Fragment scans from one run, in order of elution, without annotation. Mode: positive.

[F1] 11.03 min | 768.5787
m/z,rel. int.
86.100,5
120.967,5
164.007,10
177.087,5
184.074,100
339.150,5
585.526,5
707.500,10
709.516,8
710.527,5
711.518,8
723.509,6
766.537,7
768.582,12

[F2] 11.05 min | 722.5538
m/z,rel. int.
164.011,5
177.000,4
184.073,50
185.104,3
279.275,4
290.139,3
308.154,3
318.134,3
361.271,8
364.258,3
540.459,4
561.521,4
563.538,3
722.553,100

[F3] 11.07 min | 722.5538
m/z,rel. int.
97.069,2
120.969,7
125.001,2
164.006,5
184.072,47
186.139,2
290.136,3
337.267,2
361.270,6
494.545,3
578.508,3
679.456,2
681.478,3
722.551,100

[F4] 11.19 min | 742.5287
m/z,rel. int.
137.139,4
153.055,8
184.074,100
253.100,5
269.108,5
308.149,12
346.813,6
538.542,5
539.520,5
601.518,6
602.516,9
603.530,15
604.547,5
605.556,9

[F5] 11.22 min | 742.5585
m/z,rel. int.
119.091,5
184.074,100
280.216,4
308.146,16
309.156,5
601.523,6
603.536,16
604.539,8
605.548,11
629.519,4
682.487,4
684.512,5
703.470,7
740.532,6

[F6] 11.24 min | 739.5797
m/z,rel. int.
184.074,100
185.079,13
186.077,14
244.131,9
257.223,6
288.130,8
290.134,10
308.147,41
326.158,7
363.186,6
601.540,7
684.492,6
737.477,34
737.605,7

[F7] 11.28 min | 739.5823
m/z,rel. int.
184.073,35
185.075,3
186.076,4
193.158,7
234.147,4
290.137,6
306.126,4
308.145,30
309.152,8
324.146,3
475.291,3
735.568,3
736.571,4
737.474,100

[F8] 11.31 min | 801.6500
m/z,rel. int.
157.088,7
162.952,7
184.073,100
378.246,7
519.266,6
660.598,6
740.583,5
745.516,5
757.507,6
760.536,6
776.596,7
798.536,6
799.521,7
799.651,6

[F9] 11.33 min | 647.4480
m/z,rel. int.
125.134,5
211.056,18
262.247,7
264.273,9
277.196,9
325.220,9
326.196,13
348.258,7
354.199,9
475.268,6
475.306,7
535.330,9
587.423,9
647.447,100

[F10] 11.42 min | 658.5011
m/z,rel. int.
163.113,4
179.075,5
197.081,5
221.045,6
225.075,8
227.089,5
268.194,3
279.190,4
414.208,4
544.361,13
546.380,14
547.380,6
656.487,56
658.500,100

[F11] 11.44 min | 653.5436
m/z,rel. int.
150.094,12
153.134,8
190.120,20
220.098,17
236.129,14
262.107,58
264.122,100
265.128,12
279.088,9
280.116,39
282.129,34
305.179,8
432.235,17
544.356,46

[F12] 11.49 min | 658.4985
m/z,rel. int.
154.100,3
209.080,3
211.099,3
213.113,3
222.087,2
237.114,2
270.107,3
434.254,10
546.378,21
547.376,7
548.378,5
656.487,11
656.549,3
658.497,100

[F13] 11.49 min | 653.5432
m/z,rel. int.
150.089,5
190.124,20
192.137,17
220.134,5
225.077,5
236.132,13
237.129,13
264.119,100
265.117,8
265.146,5
282.130,17
283.131,10
505.495,5
650.461,5

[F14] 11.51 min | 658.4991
m/z,rel. int.
147.116,2
207.992,2
225.077,4
227.089,4
264.105,2
266.131,3
322.126,2
434.251,5
545.360,2
546.378,18
547.377,11
548.368,2
656.489,2
658.498,100

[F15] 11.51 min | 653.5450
m/z,rel. int.
150.094,9
163.112,12
169.104,5
190.121,8
192.110,4
192.138,17
193.144,14
220.105,5
236.128,10
264.122,100
265.123,15
282.130,32
313.165,5
546.376,4

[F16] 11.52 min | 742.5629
m/z,rel. int.
146.982,6
151.145,5
184.074,100
346.124,4
559.508,4
601.542,9
603.537,6
605.551,8
683.499,6
739.487,16
739.530,14
739.791,4
740.494,21
742.572,8

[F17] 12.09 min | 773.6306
m/z,rel. int.
111.122,3
120.966,3
146.981,4
164.010,11
184.075,100
185.076,7
463.212,3
552.323,3
631.505,3
651.538,4
710.554,4
731.506,10
770.592,5
773.626,5

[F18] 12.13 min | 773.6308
m/z,rel. int.
120.970,4
164.019,4
184.075,100
185.079,9
195.040,3
221.082,3
385.272,3
630.528,3
633.532,6
637.567,3
711.526,3
730.477,3
731.488,4
770.618,3

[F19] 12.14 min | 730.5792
m/z,rel. int.
175.150,7
184.074,100
184.111,6
245.220,7
313.283,5
337.269,15
338.279,10
339.291,16
340.296,5
481.278,6
563.373,5
589.556,11
591.570,5
727.401,6

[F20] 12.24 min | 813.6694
m/z,rel. int.
110.030,7
146.982,13
184.073,100
185.107,6
207.999,9
307.310,7
339.289,6
443.342,6
445.276,8
550.736,7
590.538,7
633.513,6
809.583,7
810.596,12

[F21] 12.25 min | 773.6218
m/z,rel. int.
120.973,4
164.009,8
184.074,100
185.077,15
277.212,3
426.245,5
491.241,7
632.518,3
729.482,11
730.495,5
731.491,7
759.492,4
770.594,4
771.588,5

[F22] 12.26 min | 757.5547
m/z,rel. int.
146.983,16
184.074,100
339.279,7
363.302,7
418.315,5
446.380,5
551.500,6
552.513,6
573.480,10
574.480,8
613.539,5
697.466,14
698.483,10
737.521,6

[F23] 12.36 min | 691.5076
m/z,rel. int.
123.086,5
184.070,7
223.124,6
242.065,4
295.151,4
428.270,5
467.251,5
557.490,4
577.359,4
577.392,6
579.406,7
635.529,4
689.488,30
691.503,100

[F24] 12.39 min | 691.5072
m/z,rel. int.
184.077,5
223.089,2
285.101,3
401.161,3
421.254,2
442.165,3
450.243,3
467.263,4
547.471,3
577.368,7
579.387,9
580.389,5
689.488,16
691.508,100

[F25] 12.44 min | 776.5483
m/z,rel. int.
175.135,6
184.073,100
185.077,16
387.290,6
611.539,5
633.511,7
651.526,7
729.469,15
731.485,21
732.507,11
734.507,7
774.536,22
774.642,8
776.543,9

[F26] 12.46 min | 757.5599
m/z,rel. int.
125.006,5
146.984,18
184.074,100
219.206,6
340.358,6
391.177,5
551.497,9
566.302,5
573.476,16
611.062,5
614.557,9
669.115,5
697.479,8
757.564,51

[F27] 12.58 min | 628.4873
m/z,rel. int.
123.040,7
142.165,7
176.113,13
197.079,6
253.113,6
349.304,6
458.371,8
560.396,6
560.504,100
561.509,27
582.497,7
583.488,7
612.596,7
626.557,7

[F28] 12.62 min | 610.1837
m/z,rel. int.
167.057,15
221.085,12
222.086,16
239.096,49
267.002,21
281.052,24
285.003,28
299.060,36
355.070,100
356.069,39
357.066,22
400.982,17
415.042,17
418.996,25

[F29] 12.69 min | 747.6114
m/z,rel. int.
120.967,3
153.168,2
164.007,5
184.075,100
361.270,6
387.298,3
604.534,3
605.489,4
605.554,13
606.551,7
703.460,11
704.467,6
705.485,3
745.557,4

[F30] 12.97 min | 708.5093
m/z,rel. int.
109.106,8
184.073,36
237.156,8
495.264,42
496.265,13
551.322,100
552.334,19
553.342,7
607.386,49
607.470,8
608.391,29
663.455,51
664.454,25
706.570,7

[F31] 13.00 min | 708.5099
m/z,rel. int.
184.076,4
439.198,5
495.263,34
496.273,12
497.273,3
551.327,81
552.334,34
553.339,5
607.390,100
608.394,33
609.398,5
663.451,79
664.452,32
665.463,4

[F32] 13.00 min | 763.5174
m/z,rel. int.
98.072,8
101.075,67
164.007,8
165.132,5
167.985,5
184.073,100
184.108,8
185.076,17
255.234,6
551.334,7
553.335,6
585.520,7
761.364,6
761.619,5

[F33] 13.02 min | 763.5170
m/z,rel. int.
97.081,6
99.097,5
101.074,100
101.094,16
102.067,5
103.054,5
103.077,5
117.093,6
120.972,5
184.076,36
185.072,8
551.315,5
553.335,5
663.455,5

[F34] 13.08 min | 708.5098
m/z,rel. int.
439.199,6
495.265,51
496.268,10
497.272,4
551.328,89
552.334,31
553.331,6
607.389,100
608.391,29
609.396,8
663.453,75
664.455,31
665.458,8
708.512,3

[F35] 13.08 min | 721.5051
m/z,rel. int.
164.009,9
184.074,100
185.077,8
279.266,8
361.270,34
362.279,10
364.260,9
495.257,8
551.326,11
577.513,9
607.388,12
663.453,13
681.488,7
685.430,12

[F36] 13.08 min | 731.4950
m/z,rel. int.
86.097,4
141.170,6
184.073,100
197.228,5
289.287,4
337.263,4
339.286,37
392.294,9
551.320,5
591.572,5
592.581,4
663.438,5
686.437,19
687.432,27

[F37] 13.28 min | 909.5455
m/z,rel. int.
184.074,46
283.020,100
341.304,18
627.529,11
628.537,39
629.549,52
630.554,25
631.558,9
649.522,17
650.517,14
651.531,13
906.741,10
907.521,27
909.546,71

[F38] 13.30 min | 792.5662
m/z,rel. int.
109.103,5
184.073,86
185.078,14
186.078,4
265.252,5
267.269,6
339.290,11
352.281,9
604.544,4
605.548,100
606.549,53
607.550,11
735.522,8
790.537,3

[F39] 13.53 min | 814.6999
m/z,rel. int.
138.058,11
184.074,100
187.114,9
207.998,14
262.168,8
341.310,8
366.136,23
591.067,11
605.553,10
627.531,13
629.547,10
631.566,9
812.548,20
814.699,16

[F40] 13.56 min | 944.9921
m/z,rel. int.
174.993,44
240.049,33
250.941,33
277.124,33
405.016,35
459.309,50
544.274,43
602.304,32
627.540,41
631.568,46
732.668,38
828.712,34
890.778,37
944.991,100

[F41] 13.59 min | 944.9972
m/z,rel. int.
120.062,27
205.096,24
230.157,29
235.092,25
476.561,32
577.237,26
689.549,30
733.146,30
807.388,25
812.613,25
823.274,24
885.050,25
933.061,24
944.991,100

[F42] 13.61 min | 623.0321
m/z,rel. int.
84.083,27
98.065,27
170.082,28
170.950,22
269.931,22
430.726,22
457.770,26
475.987,26
476.073,25
477.987,31
540.003,59
541.013,34
558.009,30
623.031,100

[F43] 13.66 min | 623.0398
m/z,rel. int.
257.153,20
257.263,20
266.915,24
281.057,27
379.687,24
417.315,22
436.893,27
467.059,26
477.985,69
524.805,25
540.007,39
540.063,20
558.021,73
623.038,100

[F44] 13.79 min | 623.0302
m/z,rel. int.
170.956,34
188.102,32
195.102,22
289.941,48
340.899,28
449.780,23
455.976,35
484.056,26
525.890,24
540.009,89
549.817,22
558.008,42
583.132,23
623.029,100

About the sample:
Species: Homo sapiens
Instrument: maXis
This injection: extract: ethyl acetate and methanol; clinical group: cystic fibrosis; method: Bruker maXis Impact II, C18 reversed-phase LC-MS/MS; material: sputum
Data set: Longitudinal CF Sputum Samples
